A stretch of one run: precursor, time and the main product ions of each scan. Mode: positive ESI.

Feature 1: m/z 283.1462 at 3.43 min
strong (>30%): 95.0502 171.0071 181.0562 199.0754 213.1164 215.0588 233.0639 240.8700 241.1512 247.1285 247.2500 262.1019 262.1386 264.2050

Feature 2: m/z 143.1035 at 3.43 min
strong (>30%): 125.0935 143.1047
medium (5-30%): 85.0645 97.0992 98.0106 101.0064 102.1015 102.9661 117.9792 124.9627 125.9927

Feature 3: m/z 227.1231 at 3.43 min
strong (>30%): 117.9922 121.0645 127.0746 133.0959 135.1156 153.1236 163.1140 177.0217 191.1039 205.1044 209.1164 209.1488 211.1254 220.0639

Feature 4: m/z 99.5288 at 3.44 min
strong (>30%): 79.0174 79.9917 87.9988 97.0240
medium (5-30%): 88.0213

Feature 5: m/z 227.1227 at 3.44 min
strong (>30%): 127.0760 152.0641 163.1111 163.9420 176.0777 181.1473 182.1205 185.0603 188.1161 203.0659 208.0537 209.1150 209.1515 227.1238

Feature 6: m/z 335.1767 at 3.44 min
strong (>30%): 167.0701 335.1797
medium (5-30%): 93.0717 137.0567 168.0725 168.0956 177.1357 178.1357 180.1389 243.1329 257.1200 281.0912 283.0835 297.1918

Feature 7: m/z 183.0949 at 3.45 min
strong (>30%): 105.0099 137.0547 141.9598 143.9572 143.9916 151.0179 156.1384 160.0594 161.0479 169.0556 171.0488 171.0827 172.0368 172.0660

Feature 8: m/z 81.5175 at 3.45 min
strong (>30%): 79.0155

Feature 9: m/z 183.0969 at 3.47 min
strong (>30%): 97.9674 100.0308 119.0388 125.9884 126.9642 135.9886 141.0125 146.0385 150.9838 155.0548 161.9645 162.0574 180.0162 183.0992

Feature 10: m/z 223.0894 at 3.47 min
strong (>30%): 95.0503 101.9489 112.0482 123.0281 141.9571 174.0765 175.0389 175.0652 181.9842 183.1432 205.1246 209.0512 210.0852 223.0932

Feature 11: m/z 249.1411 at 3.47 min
strong (>30%): 249.1441
medium (5-30%): 121.0406 121.0734 166.0482 180.0723 190.1252 205.0553 207.0618 213.0586 217.0952 220.1350 227.0690 228.1289 229.0833

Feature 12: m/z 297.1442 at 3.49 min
strong (>30%): 211.0743 261.1154 279.1357 279.1862 295.1551 297.1397
medium (5-30%): 105.0732 195.0803 225.0949 236.1615 250.0923 277.1542 280.1449 289.1468

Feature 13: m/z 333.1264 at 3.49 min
strong (>30%): 137.0583 167.0693
medium (5-30%): 151.0706 161.0608 168.0726 211.0705 219.0881 241.1392 266.0721 275.1373 282.0835 286.0753 313.2161 316.1213

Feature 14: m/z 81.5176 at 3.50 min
strong (>30%): 75.0111 79.0149
medium (5-30%): 78.9662 79.1077

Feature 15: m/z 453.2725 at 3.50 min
strong (>30%): 451.2614
medium (5-30%): 89.0643 149.0921 175.1153 225.1101 234.0863 293.1847 344.2144 381.2119 409.1033 415.8657 421.1668 435.2567 437.2134

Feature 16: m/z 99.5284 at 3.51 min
strong (>30%): 79.0139 88.0194 91.0267 97.0378

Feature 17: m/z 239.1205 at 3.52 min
strong (>30%): 96.0834 101.0065 105.0303 123.1164 130.0393 141.0408 182.0835 186.0594 188.0862 193.0797 195.0830 198.0715 204.0643 235.0281

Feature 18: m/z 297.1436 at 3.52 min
strong (>30%): 101.0666 123.0458 130.9760 173.0867 211.0747 229.0738 234.0618 240.1234 247.1095 257.1234 257.2543 278.1230 279.1400 295.1781

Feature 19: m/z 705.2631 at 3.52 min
strong (>30%): 181.0498
medium (5-30%): 181.0847 182.0516 199.0625 221.1194 325.0969 343.1031 344.1090 345.0991 437.2327 449.1412 573.3507 696.8858 703.4951

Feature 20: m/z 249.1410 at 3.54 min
strong (>30%): 95.0134 101.0246 101.0606 130.9989 166.0494 169.1231 170.0509 193.1559 198.0576 205.0762 229.1160 236.1125 237.0585 240.0926

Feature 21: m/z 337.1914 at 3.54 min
strong (>30%): 335.1820
medium (5-30%): 111.0854 125.0998 149.0653 229.0829 252.0174 265.1415 280.1547 289.1129 291.0654 295.1800 317.6770 319.1877 331.7672

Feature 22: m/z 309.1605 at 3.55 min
strong (>30%): 127.0720 155.0707 156.0116 156.0757 165.1351 174.1002 195.1011 195.1359 245.1040 250.1127 251.1304 291.1539 292.2201 297.1373

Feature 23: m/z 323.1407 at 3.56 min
strong (>30%): 85.0241 162.9554 167.0998 197.1286 203.1265 251.0355 258.1423 272.1575 289.1803 305.1703 307.1987 313.6668 321.1669 321.1936

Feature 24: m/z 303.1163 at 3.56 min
strong (>30%): 137.0595
medium (5-30%): 135.1195 138.0638 139.0412 149.0589 167.0381 176.0751 181.0616 211.1379 236.0940 237.0307 281.0179 285.1227 286.1187

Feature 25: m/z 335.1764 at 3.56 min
strong (>30%): 137.0595 167.0689 167.1152 181.0938 211.8777 212.1211 213.0962 225.1266 272.9427 281.1046 299.2196 319.2180 333.1042 333.1724

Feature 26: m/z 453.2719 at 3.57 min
strong (>30%): 237.1076 451.2589
medium (5-30%): 89.0625 99.0458 237.0184 252.1752 263.1118 299.1990 314.9900 315.0854 333.1240 357.1198 433.2353 451.1730

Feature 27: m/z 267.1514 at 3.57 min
strong (>30%): 98.9864 109.0703 123.0346 178.1357 182.0807 183.0865 193.1059 205.0968 216.0290 221.0778 227.1378 233.1521 248.0707 256.1101

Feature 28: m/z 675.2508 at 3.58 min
strong (>30%): 151.0378 181.0474 313.0921
medium (5-30%): 152.0422 153.0409 163.0775 169.0480 182.0488 285.1151 295.0830 314.0958 327.1566 331.1606 345.1703

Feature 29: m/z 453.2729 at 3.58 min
strong (>30%): 237.1101 451.2617
medium (5-30%): 166.0953 177.1091 241.0090 255.1165 259.0383 267.1636 283.1973 343.0481 435.2708 435.3213 437.8955 451.1758

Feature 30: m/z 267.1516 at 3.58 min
strong (>30%): 267.1524
medium (5-30%): 95.0851 101.0564 164.0803 170.1260 174.1026 175.0334 197.0503 199.0276 207.1417 214.1317 235.0917 246.0935 257.1047

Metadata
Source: Homo sapiens
Mass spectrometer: maXis
Method: maXis Impact, ESI positive
Material: hand skin swab
Time: 4 months after first collection (Time2)
Extract: ethanol-water (1:1)
Dataset: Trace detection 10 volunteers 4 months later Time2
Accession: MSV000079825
